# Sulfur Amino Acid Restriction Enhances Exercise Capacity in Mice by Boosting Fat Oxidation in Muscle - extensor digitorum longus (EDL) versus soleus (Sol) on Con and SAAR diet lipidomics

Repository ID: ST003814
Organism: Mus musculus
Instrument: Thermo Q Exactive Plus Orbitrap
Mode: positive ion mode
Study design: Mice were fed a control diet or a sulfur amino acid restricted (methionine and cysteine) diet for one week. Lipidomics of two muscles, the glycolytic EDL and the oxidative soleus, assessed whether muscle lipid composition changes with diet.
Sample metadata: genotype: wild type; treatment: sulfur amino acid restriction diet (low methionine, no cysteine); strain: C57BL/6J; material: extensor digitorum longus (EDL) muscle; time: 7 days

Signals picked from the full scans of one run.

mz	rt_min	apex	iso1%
640.405	5.63	1.4e6	91
689.425	5.63	6.1e5	-
532.584	5.63	3.6e5	-
669.756	5.65	1.4e6	92
655.080	5.65	1.3e6	103
951.591	5.65	8.2e5	108
973.603	5.65	6.8e5	105
703.766	5.65	5.0e5	111
995.617	5.65	4.6e5	93
689.759	5.65	3.6e5	-
506.825	5.65	3.4e5	69
532.333	5.65	3.3e5	-
543.591	5.65	3.3e5	-
543.340	5.65	2.9e5	-
507.076	5.65	2.9e5	-
684.431	5.67	1.2e6	99
699.106	5.67	1.2e6	110
718.441	5.67	5.3e5	94
529.089	5.67	4.9e5	-
733.117	5.67	4.6e5	120
517.832	5.67	3.9e5	-
518.083	5.67	3.8e5	-
576.359	5.67	3.3e5	77
554.597	5.67	3.3e5	-
554.345	5.67	3.2e5	65
495.819	5.67	2.5e5	-
713.782	5.70	1.2e6	109
762.467	5.70	4.3e5	101
528.839	5.70	4.1e5	-
565.604	5.70	3.9e5	-
587.366	5.70	3.7e5	-
747.792	5.70	3.6e5	132
565.353	5.70	3.2e5	-
743.133	5.72	1.1e6	106
728.457	5.72	9.8e5	133
540.096	5.72	6.1e5	-
551.102	5.72	5.7e5	-
550.852	5.72	5.4e5	65
561.858	5.72	5.2e5	-
539.845	5.72	4.7e5	70
587.617	5.72	4.6e5	-
609.630	5.72	4.1e5	-
777.143	5.72	3.7e5	135
576.610	5.72	3.6e5	-
757.808	5.74	1.0e6	115
573.115	5.74	6.7e5	-
562.109	5.74	6.2e5	-
791.818	5.74	3.7e5	94
317.175	5.74	2.6e5	-
787.159	5.77	8.9e5	114
772.483	5.77	8.4e5	122
595.129	5.77	7.4e5	-
594.878	5.77	6.6e5	73
572.865	5.77	5.4e5	80
584.122	5.77	5.4e5	-
605.884	5.77	5.1e5	-
583.871	5.77	4.8e5	94
598.623	5.77	4.3e5	-
620.386	5.77	4.1e5	55
620.636	5.77	3.4e5	-
631.392	5.77	3.3e5	78
806.493	5.77	3.1e5	97
609.379	5.77	3.1e5	91
821.170	5.77	2.5e5	-
801.834	5.79	8.9e5	115
617.142	5.79	7.9e5	-
816.510	5.79	6.9e5	147
606.135	5.79	6.7e5	42
616.891	5.79	6.1e5	78
664.413	5.79	3.7e5	65
631.643	5.79	3.4e5	-
642.649	5.79	3.2e5	-
675.669	5.79	3.2e5	-
664.662	5.79	3.0e5	-
653.656	5.79	2.9e5	-
587.868	5.79	2.5e5	-
850.520	5.79	2.5e5	135
639.155	5.81	6.7e5	-
831.185	5.81	6.4e5	124
628.148	5.81	5.9e5	53
627.897	5.81	5.6e5	82
642.397	5.81	2.8e5	93
675.418	5.81	2.5e5	-
650.161	5.84	7.3e5	-
860.536	5.84	6.3e5	119
845.860	5.84	6.1e5	118
661.168	5.84	6.1e5	44
672.174	5.84	6.1e5	41
649.910	5.84	5.9e5	127
638.904	5.84	5.3e5	91
875.211	5.84	5.0e5	137
889.887	5.84	4.9e5	125
660.917	5.84	4.3e5	125
686.675	5.84	3.0e5	-
650.663	5.84	2.4e5	-
694.187	5.86	6.2e5	45
683.181	5.86	5.8e5	50
904.562	5.86	5.0e5	118
671.924	5.86	4.8e5	99
682.930	5.86	3.9e5	103
